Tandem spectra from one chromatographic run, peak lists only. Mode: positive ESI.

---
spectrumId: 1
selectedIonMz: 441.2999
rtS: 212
mass: [72.0811,86.0960,116.0691,117.0719,129.1003,136.0737,185.1617,186.1649,213.1561,214.1592,229.1507,230.1534,326.2390]
i: [4,28,43,2,2,3,100,12,59,8,26,3,3]

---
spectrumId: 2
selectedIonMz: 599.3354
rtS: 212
mass: [86.0962,129.1000,136.0729,173.1255,187.1047,188.1073,201.1191,287.0940,372.1813,412.2839,469.1941,487.2043,572.2919,585.2891]
i: [10,16,5,54,100,10,9,11,8,6,5,6,5,7]

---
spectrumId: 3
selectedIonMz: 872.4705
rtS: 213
mass: [129.0997,147.0410,147.0727,185.1619,214.1148,271.0551,293.0968,301.0631,456.2703,570.3185,868.4911,869.4909,870.4944,872.4694]
i: [26,18,10,20,14,17,15,15,10,10,62,100,31,80]

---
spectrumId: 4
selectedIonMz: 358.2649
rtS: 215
mass: [86.0962,87.0996,129.0998,132.0990,199.1778,200.1809,227.1694,245.1824,246.1854]
i: [100,6,4,7,40,4,4,13,3]

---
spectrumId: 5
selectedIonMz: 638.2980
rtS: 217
mass: [129.1014,177.0527,222.1088,223.1144,293.1812,294.1838,323.1050,396.2240,396.7269,456.2412,457.2382,474.2515,475.2556,638.2986]
i: [18,16,100,14,79,17,12,30,11,88,31,84,28,32]

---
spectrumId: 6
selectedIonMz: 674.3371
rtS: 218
mass: [86.0959,129.1000,130.0478,136.0733,147.0737,200.0992,260.1556,263.1339,271.1714,285.1497,299.1653,343.1540,360.1849,462.2285]
i: [27,27,60,27,100,70,36,48,40,24,37,24,98,25]

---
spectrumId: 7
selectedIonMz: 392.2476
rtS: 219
mass: [86.0965,87.0969,103.0536,120.0788,121.0808,129.1011,147.0405,199.1768,233.1613,234.1634,279.1651,280.1658]
i: [42,2,3,100,4,3,3,7,23,3,22,2]

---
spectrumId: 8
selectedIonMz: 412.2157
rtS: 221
mass: [72.0821,84.0433,102.0538,103.0532,120.0790,121.0824,129.1012,132.0784,143.1124,159.0879,166.0821,167.0827,219.1455,220.1482]
i: [3,3,2,4,100,11,5,3,4,4,6,3,26,3]

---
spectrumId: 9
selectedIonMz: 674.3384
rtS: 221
mass: [136.0731,141.1002,169.0946,187.1410,215.1349,233.1242,261.1171,332.1547,344.1545,362.1642,415.1911,433.2010,528.2713,546.2814]
i: [49,50,100,31,33,36,39,52,44,61,58,75,34,33]

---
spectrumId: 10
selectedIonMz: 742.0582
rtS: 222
mass: [129.1008,147.0417,169.1297,211.1402,300.1148,371.1505,425.2340,454.1864,472.1993,472.2814,473.2828,704.3634,704.6957,742.0579]
i: [9,9,8,9,14,10,10,9,9,100,29,10,8,29]

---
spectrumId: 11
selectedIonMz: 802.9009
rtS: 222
mass: [86.0970,129.1004,187.1407,197.1250,215.1358,228.1307,230.0736,249.0676,325.2178,363.1107,414.1558,527.2406,545.2488,802.9014]
i: [72,59,100,42,80,44,50,48,70,76,42,50,49,82]

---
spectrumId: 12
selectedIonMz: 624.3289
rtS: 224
mass: [166.0834,393.9637,415.9662,475.9854,477.9807,539.9970,558.0069,622.0187]
i: [2,2,2,3,4,11,4,100]

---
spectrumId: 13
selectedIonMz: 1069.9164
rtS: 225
mass: [110.0694,159.0891,324.1243,349.1547,377.1500,420.1905,448.1854,563.2104,564.2138,1065.4105,1065.6611,1065.9108,1066.1638,1069.9161]
i: [26,17,10,16,38,9,18,60,17,10,13,12,9,100]

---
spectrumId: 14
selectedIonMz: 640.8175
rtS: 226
mass: [86.0961,110.0700,120.0790,129.1003,136.0733,146.0606,147.0722,157.1306,174.0544,185.1244,186.0843,200.1350,201.1188,298.2067]
i: [28,17,18,100,27,26,21,29,16,29,20,18,18,15]

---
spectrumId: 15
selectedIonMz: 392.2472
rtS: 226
mass: [86.0962,87.1032,93.0689,103.0557,120.0784,121.0824,166.0819,195.1379,199.1752,200.1829,233.1602,261.1552,279.1642]
i: [48,4,3,4,100,12,11,4,23,7,16,4,18]

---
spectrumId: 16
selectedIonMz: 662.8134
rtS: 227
mass: [70.0654,86.0964,120.0787,129.0997,173.1256,201.1193,230.0722,263.1344,264.1374,359.1130,430.1872,504.2718,559.2253,602.2305]
i: [5,3,5,10,39,11,6,100,18,6,4,3,3,7]

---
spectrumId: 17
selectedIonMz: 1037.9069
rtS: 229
mass: [110.0698,120.0792,130.0632,159.0885,175.1052,221.0997,249.0944,250.0972,261.1205,320.1302,435.1565,436.1588,1018.9047,1037.9076]
i: [11,9,11,14,10,60,100,14,9,31,81,18,10,67]

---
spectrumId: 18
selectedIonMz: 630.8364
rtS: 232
mass: [86.0964,120.0797,129.1010,166.0837,185.1624,201.1205,207.1092,213.1568,253.1145,326.1664,448.2406,448.7427,570.3159,571.3179]
i: [32,46,50,77,44,35,15,18,100,44,40,15,40,17]

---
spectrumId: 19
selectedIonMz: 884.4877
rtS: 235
mass: [85.0282,114.0901,129.0531,147.0632,253.1915,271.0559,271.2021,396.3203,414.3318,415.3333,866.4802,867.4797,884.4890]
i: [1,1,1,1,2,1,1,1,2,1,1,1,100]

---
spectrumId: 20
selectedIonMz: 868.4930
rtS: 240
mass: [85.0285,114.0902,129.0527,147.0634,253.1911,254.1962,271.2018,414.3290,850.4787,851.4828,866.4771,868.4923]
i: [1,1,2,1,3,1,1,1,1,1,18,100]

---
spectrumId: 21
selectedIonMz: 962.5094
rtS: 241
mass: [383.3259,384.3298,398.3349,401.3353,413.2971,545.3759,560.3853,631.3032,706.4415,722.4382,732.3524,868.4904,869.4946,962.5084]
i: [86,30,29,31,42,18,34,22,25,40,19,100,40,38]

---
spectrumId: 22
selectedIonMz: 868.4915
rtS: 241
mass: [866.4759,868.4917]
i: [6,100]

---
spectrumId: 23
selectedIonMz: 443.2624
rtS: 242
mass: [85.0280,129.0527,398.3347,399.3381,400.3404]
i: [6,4,100,31,5]

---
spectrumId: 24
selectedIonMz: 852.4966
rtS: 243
mass: [850.4811,852.4982]
i: [8,100]

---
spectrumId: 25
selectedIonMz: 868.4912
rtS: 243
mass: [868.4917,868.8867]
i: [100,1]

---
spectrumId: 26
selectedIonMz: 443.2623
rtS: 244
mass: [85.0281,129.0519,136.0723,398.3360,399.3375,400.3425]
i: [4,7,3,100,28,2]

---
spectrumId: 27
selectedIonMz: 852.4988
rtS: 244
mass: [850.4844,852.4998]
i: [1,100]

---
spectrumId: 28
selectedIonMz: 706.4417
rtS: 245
mass: [263.1353,704.4258,706.4420]
i: [1,1,100]

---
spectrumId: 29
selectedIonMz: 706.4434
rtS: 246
mass: [70.0655,84.0798,86.0964,120.0795,129.1012,136.0739,217.1316,226.1152,235.1042,244.1267,263.1352,264.1392,704.4258,706.4428]
i: [1,1,1,2,4,5,1,1,1,1,19,3,3,100]

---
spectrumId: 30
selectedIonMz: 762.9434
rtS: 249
mass: [86.0967,169.0950,173.1261,187.1411,201.1206,215.1362,245.1827,252.1306,270.1407,514.3165,515.3190,631.8480,632.3521,640.8561]
i: [47,39,90,43,25,27,44,100,80,61,22,29,20,22]

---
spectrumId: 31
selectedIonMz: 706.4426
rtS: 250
mass: [120.0794,129.0998,136.0749,263.1335,704.4229,706.4432]
i: [1,1,1,1,1,100]

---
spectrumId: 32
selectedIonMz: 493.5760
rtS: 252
mass: [110.0703,120.0796,121.0816,129.1010,166.0582,166.0843,217.1308,219.1479,220.1047,237.1307,245.1243,253.0903,344.1937,404.1765]
i: [15,100,10,13,17,32,56,12,12,22,34,10,12,10]

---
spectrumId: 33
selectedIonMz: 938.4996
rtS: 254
mass: [129.0995,173.1254,218.1460,245.1254,383.3261,821.4857,894.5089,895.5132,896.5143,935.4710,935.9766,936.4782,936.9745,938.4987]
i: [1,1,1,1,1,1,6,3,1,3,4,2,1,100]

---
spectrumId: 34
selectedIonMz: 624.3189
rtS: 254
mass: [120.0791,129.1007,173.1263,217.1299,218.1467,245.1250,344.1930,393.9655,455.9822,475.9889,477.9826,539.9984,558.0084,622.0209]
i: [3,5,8,3,3,5,4,2,2,3,5,12,4,100]

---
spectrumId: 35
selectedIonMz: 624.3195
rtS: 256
mass: [173.1259,477.9826,539.9983,558.0095,622.0206]
i: [2,4,10,4,100]

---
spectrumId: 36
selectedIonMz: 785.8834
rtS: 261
mass: [120.0795,166.0845,173.1265,201.1214,217.1307,245.1255,246.1284,247.1400,265.1511,344.1924,509.2695,510.2719,580.2774,580.7800]
i: [23,24,78,36,74,100,18,12,50,52,80,27,28,18]

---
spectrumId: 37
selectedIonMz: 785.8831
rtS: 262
mass: [86.0962,120.0795,166.0840,173.1262,201.1212,217.1305,219.1453,245.1252,246.1278,265.1502,344.1922,509.2698,510.2724,580.2776]
i: [12,33,30,68,31,76,12,100,16,45,42,63,19,16]

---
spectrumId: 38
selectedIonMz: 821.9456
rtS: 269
mass: [120.0796,129.0999,185.1624,229.1152,258.1050,276.1305,357.1724,375.1826,405.1706,455.2487,504.7846,522.2507,584.3344,821.9459]
i: [97,40,35,100,41,82,64,74,40,47,47,43,50,76]

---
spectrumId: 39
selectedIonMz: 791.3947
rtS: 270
mass: [86.0977,120.0786,129.1011,136.0750,166.0836,217.1304,244.1285,245.1249,246.1270,265.1507,344.1931,504.2748,509.2666,510.2780]
i: [18,83,45,44,55,100,20,89,16,80,41,16,55,25]

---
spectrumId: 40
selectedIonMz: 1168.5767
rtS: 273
mass: [228.1317,487.3189,542.2499,655.3319,673.3803,674.3825,772.4478,900.5045,901.5070,999.5716,1000.5753,1112.6525,1139.9982,1168.5781]
i: [61,26,44,28,100,35,57,95,43,72,37,43,25,80]

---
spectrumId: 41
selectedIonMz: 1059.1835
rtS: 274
mass: [86.0966,116.0696,120.0796,136.0738,187.1411,217.1311,245.1245,263.1367,360.1886,1030.9191,1054.6812,1054.9303,1055.1823,1059.1855]
i: [12,60,8,13,17,12,8,10,9,7,7,7,8,100]

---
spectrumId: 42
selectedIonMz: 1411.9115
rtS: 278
mass: [244.0925,425.2371,683.2899,765.3363,782.3599,783.3588,895.4416,896.4542,1042.5131,1043.5127,1059.5625,1170.5723,1299.6115,1411.8986]
i: [24,35,26,29,100,26,65,22,31,22,24,33,25,36]

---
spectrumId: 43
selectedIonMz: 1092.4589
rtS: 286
mass: [86.0961,116.0696,117.0724,120.0797,136.0751,143.1159,159.0768,166.0849,187.1425,229.1526,237.1197,426.2949,1063.6951,1092.4556]
i: [27,100,8,21,22,9,7,6,20,45,10,7,8,46]

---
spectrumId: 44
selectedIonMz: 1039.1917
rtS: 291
mass: [86.0975,116.0686,120.0801,136.0742,173.1220,177.0999,178.1032,205.0942,229.1514,237.1180,260.1328,288.1330,306.1423,1039.1881]
i: [15,57,39,20,9,100,12,32,36,22,7,9,21,13]

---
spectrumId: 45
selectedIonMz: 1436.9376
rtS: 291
mass: [86.0973,116.0696,136.0732,187.1434,229.1512,272.1535,1397.9156,1398.2612,1398.5903,1398.9064,1399.2479,1399.5754,1430.9264,1436.9336]
i: [20,48,10,11,63,9,12,17,19,19,25,14,9,100]

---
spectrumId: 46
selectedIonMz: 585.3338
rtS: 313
mass: [102.0912,115.0379,123.1173,159.0649,202.1077,216.1208,217.1244,242.1341,324.2122,371.2139,558.0078,585.3312]
i: [7,4,14,11,7,100,16,6,5,14,10,31]

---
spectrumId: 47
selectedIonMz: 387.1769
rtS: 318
mass: [69.0362,93.0711,103.0552,105.0693,106.0734,111.0432,119.0486,121.0644,129.0544]
i: [4,12,4,100,5,4,12,18,4]

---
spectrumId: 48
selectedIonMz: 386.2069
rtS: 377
mass: [83.0497,147.1137,175.0140,227.0432,257.0573,283.1082,313.1187,314.1221,369.1785]
i: [19,6,17,7,23,5,100,18,10]

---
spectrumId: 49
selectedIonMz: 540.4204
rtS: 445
mass: [102.0922,123.1174,124.1205,283.2621,284.2659,340.3203,341.3246,366.3311,367.3432,540.4200]
i: [7,17,4,26,7,100,26,6,4,18]

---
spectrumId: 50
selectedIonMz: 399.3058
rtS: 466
mass: [311.2919,399.3056]
i: [19,100]

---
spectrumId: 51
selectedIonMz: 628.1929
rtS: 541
mass: [223.0628,224.0640,225.0432,281.0508,285.0090,299.0617,300.0604,301.0565,355.0691,356.0702,357.0681,359.0274,371.1010,429.0886]
i: [59,11,25,11,39,57,17,11,100,40,21,28,25,11]

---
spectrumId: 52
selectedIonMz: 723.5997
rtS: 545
mass: [723.6005]
i: [100]

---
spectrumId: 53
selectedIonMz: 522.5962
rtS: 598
mass: [190.9008,522.5967]
i: [5,100]

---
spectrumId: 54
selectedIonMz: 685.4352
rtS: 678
mass: [535.7045,685.4354]
i: [2,100]

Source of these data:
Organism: Solanum tuberosum
Acquired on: maXis
Study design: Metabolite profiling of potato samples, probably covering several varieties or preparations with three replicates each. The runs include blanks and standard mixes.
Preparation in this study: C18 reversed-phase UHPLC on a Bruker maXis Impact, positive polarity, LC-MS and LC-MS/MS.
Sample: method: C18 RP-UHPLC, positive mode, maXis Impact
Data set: Food potato 2018
